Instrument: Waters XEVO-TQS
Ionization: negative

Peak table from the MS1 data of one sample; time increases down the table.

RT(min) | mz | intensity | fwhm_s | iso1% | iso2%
12.03 | 269.010 | 2.1e6 | 16 | - | -
12.03 | 266.769 | 1.9e6 | 24 | - | -
12.03 | 399.155 | 1.6e6 | 37 | - | -
12.03 | 217.027 | 1.5e6 | 13 | - | -
12.08 | 118.945 | 7.1e6 | 58 | - | -
12.08 | 95.320 | 4.3e6 | 108 | - | -
12.08 | 311.070 | 3.4e6 | 132 | - | -
12.08 | 198.717 | 2.8e6 | 87 | - | -
12.08 | 135.527 | 2.5e6 | 32 | - | -
12.08 | 198.781 | 2.0e6 | 29 | - | -
12.08 | 398.899 | 1.9e6 | 18 | - | -
12.12 | 95.128 | 1.2e7 | 113 | - | -
12.12 | 310.749 | 3.9e6 | 129 | - | -
12.12 | 255.950 | 3.6e6 | 24 | - | -
12.12 | 425.144 | 3.3e6 | 29 | - | -
12.12 | 241.098 | 2.4e6 | 21 | - | -
12.12 | 339.365 | 2.2e6 | 26 | - | -
12.12 | 184.888 | 2.1e6 | 24 | - | -
12.12 | 180.343 | 2.0e6 | 42 | - | -
12.12 | 220.676 | 2.0e6 | 42 | - | -
12.12 | 480.387 | 1.9e6 | 45 | - | -
12.12 | 217.219 | 1.7e6 | 18 | - | -
12.16 | 94.616 | 9.9e6 | 119 | - | -
12.16 | 94.552 | 9.1e6 | 132 | - | -
12.16 | 156.847 | 6.4e6 | 82 | - | -
12.16 | 196.988 | 4.7e6 | 63 | - | -
12.16 | 196.924 | 4.5e6 | 92 | - | -
12.16 | 420.727 | 4.4e6 | 37 | - | -
12.16 | 264.785 | 4.4e6 | 95 | - | -
12.16 | 256.462 | 3.5e6 | 76 | - | -
12.16 | 310.685 | 3.0e6 | 158 | - | -
12.16 | 220.932 | 2.5e6 | 53 | - | -
12.16 | 451.966 | 2.1e6 | 21 | - | -
12.16 | 399.091 | 2.1e6 | 29 | - | -
12.16 | 176.950 | 2.1e6 | 34 | - | -
12.16 | 137.128 | 2.0e6 | 29 | - | -
12.21 | 118.881 | 6.4e6 | 116 | - | -
12.21 | 154.734 | 5.7e6 | 55 | - | -
12.21 | 119.329 | 3.7e6 | 105 | - | -
12.21 | 339.237 | 3.5e6 | 142 | - | -
12.21 | 284.118 | 3.5e6 | 208 | - | -
12.21 | 204.735 | 2.7e6 | 24 | - | -
12.21 | 220.996 | 2.6e6 | 74 | - | -
12.21 | 220.740 | 2.6e6 | 32 | - | -
12.21 | 452.094 | 2.4e6 | 26 | - | -
12.21 | 176.822 | 2.2e6 | 55 | - | -
12.21 | 232.775 | 2.1e6 | 34 | - | -
12.25 | 119.137 | 7.5e6 | 69 | - | -
12.25 | 119.265 | 5.3e6 | 37 | - | -
12.25 | 118.689 | 5.2e6 | 61 | - | -
12.25 | 118.625 | 4.1e6 | 100 | - | -
12.25 | 135.975 | 4.0e6 | 95 | - | -
12.25 | 338.597 | 4.0e6 | 21 | - | -
12.25 | 265.297 | 3.8e6 | 100 | - | -
12.25 | 196.604 | 3.6e6 | 87 | - | -
12.25 | 197.244 | 3.0e6 | 87 | - | -
12.25 | 176.886 | 2.6e6 | 18 | - | -
12.25 | 421.432 | 2.5e6 | 47 | - | -
12.25 | 425.080 | 2.3e6 | 37 | - | -
12.25 | 222.852 | 2.3e6 | 26 | - | -
12.25 | 267.025 | 1.5e6 | 16 | - | -
12.30 | 94.808 | 1.1e7 | 113 | - | -
12.30 | 156.719 | 5.2e6 | 40 | - | -
12.30 | 157.167 | 4.7e6 | 55 | - | -
12.30 | 157.231 | 4.0e6 | 111 | - | -
12.30 | 196.668 | 3.7e6 | 95 | - | -
12.30 | 421.176 | 3.3e6 | 142 | - | -
12.30 | 325.473 | 2.8e6 | 53 | - | -
12.30 | 179.831 | 2.7e6 | 34 | - | -
12.30 | 179.575 | 2.2e6 | 55 | - | -
12.30 | 479.747 | 2.0e6 | 26 | - | -
12.34 | 94.936 | 1.2e7 | 134 | - | -
12.34 | 172.596 | 6.6e6 | 111 | - | -
12.34 | 264.977 | 4.1e6 | 137 | - | -
12.34 | 325.281 | 4.1e6 | 216 | - | -
12.34 | 324.833 | 3.4e6 | 129 | - | -
12.34 | 324.705 | 3.4e6 | 79 | - | -
12.34 | 154.414 | 2.5e6 | 129 | - | -
12.38 | 94.744 | 1.2e7 | 116 | - | -
12.38 | 172.916 | 1.0e7 | 69 | - | -
12.38 | 172.980 | 8.5e6 | 111 | - | -
12.38 | 95.256 | 8.0e6 | 100 | - | -
12.38 | 173.044 | 7.7e6 | 87 | - | -
12.38 | 197.052 | 4.8e6 | 100 | - | -
12.38 | 157.039 | 4.6e6 | 182 | - | -
12.38 | 264.913 | 4.1e6 | 55 | - | -
12.38 | 297.114 | 2.1e6 | 34 | - | -
12.38 | 221.188 | 1.9e6 | 16 | - | -
12.43 | 173.108 | 7.1e6 | 116 | - | -
12.43 | 154.798 | 6.2e6 | 129 | - | -
12.43 | 196.860 | 5.2e6 | 66 | - | -
12.43 | 154.542 | 5.1e6 | 45 | - | -
12.43 | 325.089 | 4.1e6 | 111 | - | -
12.43 | 310.941 | 3.5e6 | 79 | - | -
12.43 | 421.304 | 2.9e6 | 97 | - | -
12.43 | 232.839 | 2.8e6 | 16 | - | -
12.43 | 204.991 | 2.5e6 | 34 | - | -
12.43 | 240.970 | 2.0e6 | 16 | - | -
12.43 | 176.566 | 1.9e6 | 24 | - | -
12.47 | 76.689 | 6.8e6 | 74 | - | -
12.47 | 196.732 | 4.1e6 | 63 | - | -
12.47 | 256.526 | 3.2e6 | 92 | - | -
12.47 | 176.694 | 2.5e6 | 37 | - | -
12.47 | 336.740 | 2.4e6 | 42 | - | -
12.47 | 451.774 | 2.2e6 | 50 | - | -
12.47 | 205.119 | 2.2e6 | 53 | - | -
12.47 | 262.992 | 1.7e6 | 18 | - | -
12.52 | 172.532 | 7.4e6 | 29 | - | -
12.52 | 77.137 | 6.4e6 | 105 | - | -
12.52 | 325.153 | 5.5e6 | 53 | - | -
12.52 | 324.897 | 4.2e6 | 108 | - | -
12.52 | 324.641 | 3.4e6 | 26 | - | -
12.52 | 240.714 | 3.1e6 | 21 | - | -
12.52 | 176.758 | 3.0e6 | 45 | - | -
12.52 | 284.054 | 2.5e6 | 190 | - | -
12.52 | 338.661 | 2.4e6 | 103 | - | -
12.52 | 140.457 | 1.8e6 | 24 | - | -
12.56 | 172.788 | 9.1e6 | 87 | - | -
12.56 | 118.753 | 5.8e6 | 103 | - | -
12.56 | 156.591 | 4.1e6 | 119 | - | -
12.56 | 256.142 | 3.8e6 | 119 | - | -
12.56 | 293.145 | 3.6e6 | 45 | - | -
12.56 | 284.502 | 2.7e6 | 37 | - | -
12.56 | 339.365 | 2.4e6 | 26 | - | -
12.56 | 449.597 | 2.3e6 | 26 | - | -
12.56 | 177.078 | 2.1e6 | 45 | - | -
12.56 | 267.089 | 1.9e6 | 11 | - | -
12.56 | 452.414 | 1.9e6 | 45 | - | -
12.56 | 222.596 | 1.8e6 | 16 | - | -
12.60 | 172.852 | 8.3e6 | 134 | - | -
12.60 | 119.073 | 6.0e6 | 111 | - | -
12.60 | 265.105 | 4.3e6 | 148 | - | -
12.60 | 479.619 | 4.1e6 | 21 | - | -
12.60 | 118.561 | 4.0e6 | 119 | - | -
12.60 | 311.005 | 3.7e6 | 132 | - | -
12.60 | 198.909 | 3.3e6 | 76 | - | -
12.60 | 339.493 | 2.2e6 | 21 | - | -
12.60 | 398.963 | 1.8e6 | 18 | - | -
12.65 | 173.172 | 5.9e6 | 145 | - | -
12.65 | 420.919 | 4.1e6 | 74 | - | -
12.65 | 338.917 | 3.7e6 | 87 | - | -
12.65 | 197.308 | 3.3e6 | 29 | - | -
12.65 | 420.791 | 2.8e6 | 100 | - | -
12.65 | 221.124 | 2.6e6 | 29 | - | -
12.65 | 146.731 | 2.5e6 | 37 | - | -
12.65 | 146.923 | 2.2e6 | 34 | - | -
12.65 | 296.794 | 2.2e6 | 16 | - | -
12.65 | 232.967 | 2.0e6 | 40 | - | -
12.65 | 368.748 | 1.8e6 | 18 | - | -
12.65 | 451.838 | 1.8e6 | 26 | - | -
12.69 | 155.054 | 4.8e6 | 142 | - | -
12.69 | 425.016 | 3.0e6 | 29 | - | -
12.69 | 240.906 | 2.2e6 | 37 | - | -
12.69 | 325.537 | 2.1e6 | 21 | - | -
12.69 | 232.903 | 2.1e6 | 18 | - | -
12.69 | 253.005 | 2.0e6 | 32 | - | -
12.74 | 156.911 | 5.4e6 | 55 | - | -
12.74 | 154.670 | 4.7e6 | 97 | - | -
12.74 | 179.703 | 3.0e6 | 103 | - | -
12.74 | 325.409 | 2.8e6 | 129 | - | -
12.74 | 498.887 | 2.6e6 | 61 | - | -
12.74 | 199.101 | 2.3e6 | 50 | - | -
12.78 | 156.655 | 5.3e6 | 34 | - | -
12.78 | 157.103 | 4.5e6 | 90 | - | -
12.78 | 135.655 | 3.9e6 | 100 | - | -
12.78 | 197.180 | 3.4e6 | 82 | - | -
12.78 | 255.758 | 3.4e6 | 179 | - | -
12.78 | 339.429 | 3.3e6 | 29 | - | -
12.78 | 254.542 | 3.0e6 | 184 | - | -
12.78 | 282.582 | 3.0e6 | 32 | - | -
12.78 | 146.859 | 2.4e6 | 42 | - | -
12.78 | 292.889 | 2.4e6 | 45 | - | -
12.78 | 174.837 | 2.2e6 | 21 | - | -
12.78 | 426.425 | 2.0e6 | 29 | - | -
12.78 | 147.051 | 1.9e6 | 24 | - | -
12.82 | 311.198 | 3.3e6 | 166 | - | -
12.82 | 339.045 | 3.2e6 | 132 | - | -
12.82 | 281.109 | 2.3e6 | 34 | - | -
12.82 | 280.917 | 2.3e6 | 24 | - | -
12.82 | 338.597 | 2.2e6 | 24 | - | -
12.82 | 292.633 | 2.2e6 | 32 | - | -
12.82 | 252.877 | 2.1e6 | 16 | - | -
12.87 | 205.055 | 3.5e6 | 21 | - | -
12.87 | 398.835 | 2.3e6 | 45 | - | -
12.91 | 293.209 | 2.5e6 | 42 | - | -
12.91 | 398.771 | 2.5e6 | 76 | - | -
12.96 | 256.590 | 2.9e6 | 18 | - | -
12.96 | 232.775 | 2.3e6 | 32 | - | -
12.96 | 296.794 | 2.1e6 | 29 | - | -
12.96 | 479.619 | 1.8e6 | 13 | - | -
13.00 | 420.663 | 4.3e6 | 45 | - | -
13.00 | 256.975 | 2.1e6 | 53 | - | -
13.04 | 154.926 | 5.4e6 | 84 | - | -
13.04 | 155.182 | 4.1e6 | 132 | - | -
13.04 | 325.345 | 3.9e6 | 190 | - | -
13.04 | 154.478 | 3.4e6 | 132 | - | -
13.04 | 421.304 | 3.2e6 | 26 | - | -
13.04 | 176.822 | 3.0e6 | 108 | - | -
13.04 | 257.039 | 2.7e6 | 69 | - | -
13.04 | 180.279 | 2.7e6 | 163 | - | -
